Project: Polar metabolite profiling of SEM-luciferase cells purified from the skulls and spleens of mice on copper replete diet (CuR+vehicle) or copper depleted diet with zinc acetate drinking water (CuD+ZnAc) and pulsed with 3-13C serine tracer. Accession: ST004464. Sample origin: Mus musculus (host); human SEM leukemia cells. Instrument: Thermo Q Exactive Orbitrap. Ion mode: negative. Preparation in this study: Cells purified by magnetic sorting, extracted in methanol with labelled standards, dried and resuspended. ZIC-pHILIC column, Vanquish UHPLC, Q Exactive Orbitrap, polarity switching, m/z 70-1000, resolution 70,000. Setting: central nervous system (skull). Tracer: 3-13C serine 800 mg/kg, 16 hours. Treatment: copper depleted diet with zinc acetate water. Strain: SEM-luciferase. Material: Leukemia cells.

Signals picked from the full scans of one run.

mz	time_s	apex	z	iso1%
125.900	27	2.0e5	-	-
114.936	30	1.9e5	-	-
108.021	32	1.5e5	-	-
107.025	32	1.2e5	-	-
136.052	33	2.8e5	-	-
132.057	34	6.0e5	-	-
148.052	34	4.6e5	-	-
121.052	34	3.9e5	-	-
163.063	34	3.7e5	-	-
145.052	34	2.9e5	-	-
134.036	34	2.8e5	-	-
122.036	34	2.3e5	-	-
198.079	34	1.7e5	-	-
177.079	34	1.5e5	-	-
130.041	34	1.5e5	-	-
147.068	34	1.3e5	-	-
166.062	34	1.1e5	-	-
114.936	36	2.0e5	-	-
107.036	44	6.4e5	-	-
136.052	44	4.1e5	-	-
121.052	44	4.1e5	-	-
163.063	44	3.8e5	-	-
145.052	44	3.6e5	-	-
125.900	44	2.3e5	-	-
152.047	44	1.0e5	-	-
416.843	45	1.1e5	-	-
145.052	50	2.7e5	-	-
203.987	50	8.6e4	-	-
140.978	51	3.5e5	-	-
286.920	51	8.7e4	-	-
400.869	52	1.5e5	-	-
125.900	54	2.1e5	-	-
114.936	55	2.3e5	-	-
106.041	60	2.9e6	-	-
132.057	60	1.8e6	-	-
107.037	60	1.5e6	-	-
163.063	60	1.0e6	-	-
171.068	60	9.4e5	-	-
148.052	60	7.6e5	-	-
145.052	60	7.5e5	-	-
121.052	60	6.9e5	-	-
134.036	60	5.9e5	-	-
157.052	60	5.8e5	-	-
175.063	60	5.7e5	-	-
159.068	60	5.4e5	-	-
136.052	60	5.2e5	-	-
130.041	60	5.1e5	-	-
122.036	60	4.9e5	-	-
133.052	60	4.8e5	-	-
177.079	60	4.7e5	-	-
189.079	60	4.4e5	-	-
187.062	60	4.0e5	-	-
202.074	60	3.7e5	-	-
186.079	60	3.6e5	-	-
216.089	60	3.4e5	-	-
162.068	60	3.2e5	-	-
210.079	60	3.0e5	-	-
150.068	60	2.9e5	-	-
160.052	60	2.8e5	-	-
232.925	60	2.7e5	-	-
146.073	60	2.1e5	-	-
205.074	60	1.9e5	-	-
164.047	60	1.8e5	-	-
191.094	60	1.8e5	-	-
241.085	60	1.8e5	-	-
152.047	60	1.7e5	-	-
203.094	60	1.7e5	-	-
217.073	60	1.4e5	-	-
119.025	60	1.4e5	-	-
92.026	60	1.3e5	-	-
199.062	60	1.3e5	-	-
362.994	61	2.1e5	-	-
228.013	61	1.6e5	-	-
286.920	67	9.8e4	-	-
162.960	68	1.2e6	-	-
168.008	68	1.2e5	-	-
138.942	69	2.4e5	-	-
107.037	71	2.3e6	-	-
132.057	71	2.2e6	-	-
145.052	71	1.3e6	-	-
163.063	71	1.3e6	-	-
171.068	71	1.2e6	-	-
121.052	71	1.1e6	-	-
148.052	71	1.1e6	-	-
175.063	71	8.9e5	-	-
136.052	71	8.3e5	-	-
134.036	71	8.0e5	-	-
159.068	71	7.7e5	-	-
157.052	71	7.1e5	-	-
133.052	71	6.7e5	-	-
122.036	71	6.5e5	-	-
131.036	71	6.0e5	-	-
177.079	71	6.0e5	-	-
198.079	71	5.5e5	-	-
189.079	71	5.3e5	-	-
202.074	71	5.2e5	-	-
130.041	71	5.1e5	-	-
118.041	71	4.9e5	-	-
108.021	71	4.7e5	-	-
150.068	71	4.2e5	-	-
187.063	71	4.1e5	-	-
147.068	71	4.0e5	-	-
162.068	71	3.9e5	-	-
228.090	71	3.4e5	-	-
161.047	71	3.3e5	-	-
124.052	71	3.1e5	-	-
214.074	71	3.0e5	-	-
144.057	71	3.0e5	-	-
160.052	71	2.9e5	-	-
166.062	71	2.8e5	-	-
121.041	71	2.8e5	-	-
200.095	71	2.7e5	-	-
149.047	71	2.5e5	-	-
210.079	71	2.5e5	-	-
183.068	71	2.4e5	-	-
184.063	71	2.4e5	-	-
294.904	71	2.4e5	-	-
95.025	71	2.3e5	-	-
82.041	71	2.2e5	-	-
110.036	71	2.2e5	-	-
196.063	71	2.0e5	-	-
138.068	71	2.0e5	-	-
212.094	71	1.9e5	-	-
135.057	71	1.7e5	-	-
123.020	71	1.6e5	-	-
182.932	71	1.5e5	-	-
97.041	71	1.5e5	-	-
139.976	72	2.8e5	-	-
123.057	72	2.3e5	-	-
125.900	72	1.8e5	-	-
197.083	73	9.1e4	-	-
166.958	75	4.4e5	-	-
188.940	78	5.8e5	-	-
204.914	78	5.1e5	-	-
351.013	78	2.9e5	-	-
114.936	78	2.1e5	-	-
100.986	79	2.1e6	-	-
228.932	79	7.4e5	-	-
184.968	80	3.0e5	-	-
244.906	80	2.9e5	-	-
178.934	80	1.5e5	-	-
114.936	81	2.5e5	-	-
125.900	81	1.8e5	-	-
206.950	82	1.7e5	-	-
112.986	86	1.2e5	-	-
409.168	86	1.2e5	-	-
124.002	86	1.0e5	-	-
132.057	87	2.2e6	-	-
107.036	87	1.9e6	-	-
171.068	87	1.3e6	-	-
145.052	87	1.3e6	-	-
122.968	87	1.2e6	-	-
163.063	87	1.0e6	-	-
121.052	87	9.3e5	-	-
134.036	87	8.9e5	-	-
148.052	87	8.5e5	-	-
157.052	87	8.4e5	-	-
175.063	87	8.1e5	-	-
131.036	87	7.2e5	-	-
159.068	87	7.0e5	-	-
130.041	87	6.6e5	-	-
118.041	87	6.2e5	-	-
186.079	87	5.6e5	-	-
189.079	87	5.5e5	-	-
177.079	87	5.3e5	-	-
136.052	87	5.1e5	-	-
122.036	87	5.0e5	-	-
202.074	87	5.0e5	-	-
147.068	87	4.7e5	-	-
173.083	87	4.5e5	-	-
150.068	87	4.2e5	-	-
187.063	87	4.0e5	-	-
162.068	87	3.9e5	-	-
185.083	87	3.9e5	-	-
105.046	87	3.2e5	-	-
201.078	87	3.1e5	-	-
184.063	87	3.0e5	-	-
161.047	87	2.8e5	-	-
173.046	87	2.5e5	-	-
196.063	87	2.3e5	-	-
203.094	87	2.1e5	-	-
116.026	87	1.8e5	-	-
215.093	87	1.8e5	-	-
199.062	87	1.7e5	-	-
241.073	87	1.1e5	-	-
226.109	87	1.1e5	-	-
325.203	87	1.0e5	-	-
143.036	87	9.3e4	-	-
214.145	88	1.5e5	-	-
334.897	89	2.2e5	-	-
173.009	89	2.1e5	-	-
125.900	89	1.6e5	-	-
215.129	92	9.9e4	-	-
144.976	93	2.3e5	-	-
365.178	93	9.7e4	-	-
366.988	95	1.0e5	-	-
132.057	96	8.2e5	-	-
163.063	96	5.2e5	-	-
171.068	96	4.8e5	-	-
148.052	96	4.2e5	-	-
145.052	96	4.1e5	-	-
134.036	96	4.0e5	-	-
175.063	96	3.5e5	-	-
122.036	96	2.8e5	-	-
133.052	96	2.5e5	-	-
198.079	96	2.2e5	-	-
309.154	96	1.6e5	-	-
144.057	96	1.5e5	-	-
160.052	96	1.5e5	-	-
134.973	96	1.4e5	-	-
241.085	96	1.2e5	-	-
160.950	96	1.2e5	-	-
94.984	96	1.2e5	-	-
174.068	96	1.1e5	-	-
136.052	97	3.2e5	-	-
325.168	97	2.2e5	-	-
297.883	97	1.5e5	-	-
151.040	97	1.3e5	-	-
311.151	97	1.1e5	-	-
311.224	99	1.2e5	-	-
907.538	100	4.5e5	-	-
332.175	100	4.1e5	-	-
226.997	100	3.4e5	-	-
782.504	100	1.6e5	-	-
819.523	100	1.5e5	-	-
184.992	100	1.3e5	-	-
227.093	100	1.2e5	-	-
834.534	101	1.6e6	1	59
810.534	101	1.5e6	1	56
747.523	101	1.4e6	-	-
883.540	101	1.2e6	1	73
861.556	101	1.1e6	-	-
838.567	101	7.8e5	1	69
773.539	101	6.3e5	1	66
461.250	101	3.9e5	-	-
858.529	101	2.9e5	-	-
185.119	101	1.8e5	-	-
213.012	101	1.6e5	-	-
746.514	101	1.4e5	-	-
786.535	102	2.3e6	1	53
812.549	102	9.7e5	-	-
484.307	102	7.5e5	-	-
473.284	102	7.0e5	-	-
465.306	102	6.7e5	1	31
797.540	102	4.1e5	1	43
911.570	102	3.7e5	-	-
626.274	102	3.4e5	-	-
627.503	102	2.9e5	-	-
145.984	102	2.4e5	-	-
860.546	102	2.1e5	-	-
136.949	102	1.9e5	-	-
462.759	102	1.7e5	-	-
766.546	103	2.9e6	-	-
654.305	103	2.1e6	1	23
775.555	103	9.8e5	-	-
722.517	103	7.2e5	-	-
768.554	103	5.2e5	-	-
101.036	103	3.6e5	-	-
353.201	103	3.1e5	-	-
161.010	103	3.0e5	-	-
339.328	103	2.9e5	-	-
778.580	103	2.6e5	-	-
840.577	103	2.4e5	-	-
750.551	104	1.8e6	-	-
764.529	104	9.5e5	1	56
857.525	104	5.7e5	-	-
862.560	104	5.5e5	-	-
337.312	104	5.4e5	-	-
393.770	104	5.3e5	-	-
367.360	104	3.9e5	-	-
112.988	104	3.5e5	-	-
285.087	104	3.5e5	-	-
534.303	104	3.2e5	-	-
739.516	104	2.9e5	-	-
833.521	104	2.7e5	-	-
282.281	104	2.6e5	-	-
485.993	106	2.4e6	-	-
265.149	106	1.8e6	-	-
269.249	106	7.9e5	-	-
382.999	106	6.6e5	-	-
107.036	106	6.5e5	-	-
744.557	106	5.6e5	1	62
312.974	106	5.6e5	-	-
307.082	106	5.0e5	2	42
866.561	106	4.6e5	-	-
328.287	106	4.4e5	-	-
913.585	106	4.3e5	-	-
318.981	106	4.1e5	-	-
294.983	106	4.0e5	-	-
474.364	106	4.0e5	-	-
726.549	106	3.8e5	-	-
328.184	106	3.4e5	-	-
130.041	106	2.8e5	-	-
337.185	106	2.2e5	-	-
312.173	107	2.9e6	-	-
846.593	107	2.3e6	1	51
789.554	107	2.3e6	1	33
842.562	107	1.5e6	1	57
818.561	107	1.4e6	-	-
268.983	107	1.4e6	-	-
870.593	107	1.4e6	-	-
767.549	107	1.3e6	-	-
844.577	107	1.3e6	1	49
871.596	107	1.3e6	1	41
309.281	107	1.2e6	1	18
748.530	107	1.2e6	1	44
868.577	107	1.1e6	-	-
792.545	107	1.1e6	-	-
366.982	107	1.1e6	-	-
336.022	107	9.9e5	-	-
298.157	107	8.6e5	-	-
863.570	107	8.2e5	1	62
615.173	107	7.7e5	1	38
311.296	107	6.7e5	-	-
507.982	107	6.4e5	-	-
813.553	107	6.3e5	-	-
456.964	107	5.3e5	-	-
740.527	107	4.7e5	-	-
462.258	107	4.7e5	-	-
277.991	107	4.5e5	-	-
282.253	107	4.4e5	-	-
837.554	107	4.2e5	-	-
859.539	107	4.2e5	-	-
237.077	107	4.1e5	-	-
317.144	107	3.7e5	-	-
182.028	107	3.7e5	-	-
353.217	107	3.6e5	-	-
735.176	107	3.5e5	-	-
645.171	107	3.5e5	-	-
868.987	107	3.5e5	-	-
152.985	107	3.4e5	-	-
599.031	107	3.4e5	-	-
98.396	107	3.2e5	-	-
848.609	108	1.5e6	1	73
265.158	108	1.3e6	-	-
742.543	108	1.0e6	1	49
350.016	108	8.6e5	-	-
369.981	108	6.3e5	-	-
368.072	108	5.6e5	-	-
121.052	108	5.6e5	-	-
378.968	108	5.2e5	-	-
266.033	108	4.9e5	-	-
394.272	108	4.8e5	-	-
717.184	108	4.0e5	-	-
299.260	108	3.5e5	-	-
894.590	108	3.4e5	-	-
372.958	108	3.3e5	-	-
98.398	108	3.3e5	-	-
574.134	108	2.8e5	-	-
241.218	109	1.0e6	-	-
851.005	109	6.9e5	-	-
290.991	109	6.1e5	-	-
226.030	109	6.1e5	-	-
760.519	109	6.0e5	-	-
213.982	109	5.2e5	-	-
309.985	109	3.5e5	-	-
303.234	109	3.3e5	-	-
909.553	109	3.2e5	-	-
295.156	109	3.0e5	-	-
226.110	109	2.9e5	-	-
448.139	109	2.9e5	-	-
716.528	109	2.7e5	-	-
321.210	109	2.7e5	-	-
143.072	109	2.6e5	-	-
217.043	109	2.4e5	-	-
299.187	109	2.3e5	-	-
243.017	110	2.8e6	-	-
423.027	110	2.3e6	-	-
391.025	110	2.3e6	1	20
276.988	110	2.2e6	-	-
379.033	110	2.1e6	-	-
251.096	110	2.0e6	-	-
455.973	110	1.4e6	-	-
482.757	110	1.1e6	2	45
239.129	110	9.5e5	-	-
388.062	110	9.0e5	-	-
279.161	110	7.4e5	-	-
123.015	110	7.1e5	-	-
229.017	110	6.7e5	-	-
819.563	110	6.4e5	-	-
341.061	110	6.0e5	-	-
236.106	110	5.8e5	-	-
423.230	110	5.6e5	-	-
305.019	110	5.4e5	-	-
318.999	110	4.8e5	-	-
214.001	110	4.6e5	-	-
776.560	110	4.5e5	-	-
241.073	110	4.3e5	-	-
253.218	110	4.2e5	-	-
673.486	110	4.0e5	-	-
869.580	110	3.9e5	-	-
144.976	110	3.1e5	-	-
180.013	111	2.0e6	-	-
185.969	111	1.0e6	-	-
297.244	111	8.5e5	-	-
799.256	111	7.5e5	-	-
193.160	111	6.1e5	-	-
426.988	111	5.6e5	-	-
285.208	111	4.8e5	-	-
353.975	111	4.7e5	-	-
